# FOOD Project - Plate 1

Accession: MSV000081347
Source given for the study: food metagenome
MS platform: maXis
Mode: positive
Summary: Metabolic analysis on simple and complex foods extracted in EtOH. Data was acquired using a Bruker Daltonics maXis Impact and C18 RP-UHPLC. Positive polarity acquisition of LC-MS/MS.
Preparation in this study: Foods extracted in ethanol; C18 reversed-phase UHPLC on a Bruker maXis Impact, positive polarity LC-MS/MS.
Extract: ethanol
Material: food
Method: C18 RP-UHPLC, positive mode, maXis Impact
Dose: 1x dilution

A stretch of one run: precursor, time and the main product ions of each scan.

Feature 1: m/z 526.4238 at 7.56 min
85.100 = 8.67%
89.059 = 50.49%
104.106 = 13.13%
133.084 = 100.00%
134.087 = 6.40%
177.110 = 44.80%
183.207 = 9.58%
184.071 = 42.72%
221.135 = 6.83%
283.171 = 10.64%
327.196 = 52.83%
328.201 = 9.88%
509.396 = 13.23%
524.362 = 8.76%

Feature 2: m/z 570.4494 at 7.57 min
85.100 = 11.37%
89.059 = 59.23%
133.084 = 100.00%
134.088 = 7.82%
136.074 = 6.85%
177.110 = 51.03%
183.208 = 14.09%
221.135 = 9.74%
327.198 = 7.73%
371.222 = 33.64%
372.223 = 6.71%
553.424 = 20.83%
554.425 = 6.74%
570.448 = 7.51%

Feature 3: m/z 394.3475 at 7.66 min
71.085 = 11.56%
85.100 = 23.19%
89.059 = 69.63%
95.085 = 8.00%
107.070 = 7.93%
132.110 = 7.11%
133.084 = 100.00%
151.096 = 18.74%
155.012 = 7.93%
177.109 = 23.19%
183.208 = 6.91%
195.121 = 72.36%
196.123 = 5.88%
377.318 = 8.69%

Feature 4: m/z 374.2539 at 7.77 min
81.069 = 19.29%
95.084 = 24.35%
109.100 = 27.66%
123.116 = 16.24%
131.000 = 27.61%
135.114 = 13.79%
149.011 = 32.74%
167.020 = 14.17%
245.225 = 15.50%
263.234 = 23.24%
319.191 = 18.43%
337.201 = 100.00%
338.202 = 16.80%
355.213 = 15.12%

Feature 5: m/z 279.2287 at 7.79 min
67.054 = 31.10%
79.053 = 17.66%
81.070 = 99.32%
93.070 = 20.56%
95.084 = 100.00%
107.084 = 17.72%
109.099 = 69.09%
121.099 = 12.08%
123.115 = 29.25%
135.116 = 14.33%
137.131 = 10.50%
149.131 = 10.70%
173.131 = 8.98%
279.228 = 9.46%

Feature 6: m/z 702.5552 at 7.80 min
146.980 = 1.47%
184.072 = 25.61%
347.251 = 12.32%
348.283 = 100.00%
349.281 = 26.98%
350.277 = 4.46%
365.099 = 7.98%
377.262 = 37.52%
378.264 = 10.41%
379.273 = 1.82%
517.374 = 2.28%
641.375 = 2.07%
699.423 = 2.84%
700.433 = 2.13%

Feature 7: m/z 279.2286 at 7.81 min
67.055 = 23.13%
79.053 = 11.44%
81.069 = 72.90%
82.073 = 5.47%
93.069 = 15.14%
95.084 = 100.00%
105.069 = 7.46%
107.084 = 12.35%
109.100 = 46.24%
119.083 = 6.63%
121.101 = 8.12%
123.115 = 19.41%
135.114 = 8.33%
147.116 = 6.27%

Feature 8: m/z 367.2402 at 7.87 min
81.067 = 3.61%
86.059 = 10.59%
87.047 = 3.69%
151.072 = 4.39%
157.098 = 4.20%
193.120 = 6.55%
203.050 = 32.74%
204.051 = 3.65%
263.197 = 100.00%
264.200 = 20.51%
309.276 = 21.06%
310.266 = 5.61%
324.318 = 3.80%
365.104 = 12.71%

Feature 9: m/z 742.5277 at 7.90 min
109.098 = 2.72%
123.114 = 3.30%
184.072 = 5.79%
263.236 = 5.75%
265.247 = 5.93%
306.275 = 5.30%
313.269 = 9.75%
337.267 = 3.98%
599.494 = 30.62%
600.499 = 14.43%
601.510 = 100.00%
602.515 = 38.31%
603.516 = 8.48%
739.494 = 2.43%

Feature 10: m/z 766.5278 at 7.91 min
105.068 = 4.06%
119.083 = 3.77%
164.007 = 5.18%
184.073 = 5.24%
239.234 = 6.07%
313.270 = 6.71%
365.100 = 13.17%
387.287 = 3.95%
623.493 = 12.70%
624.499 = 7.26%
625.510 = 100.00%
626.513 = 50.39%
627.521 = 11.27%
764.510 = 3.70%

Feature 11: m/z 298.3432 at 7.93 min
83.087 = 4.91%
88.077 = 6.45%
256.262 = 100.00%
257.265 = 22.25%
298.341 = 39.94%

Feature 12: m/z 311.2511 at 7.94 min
135.114 = 89.17%
268.257 = 72.09%
275.148 = 100.00%
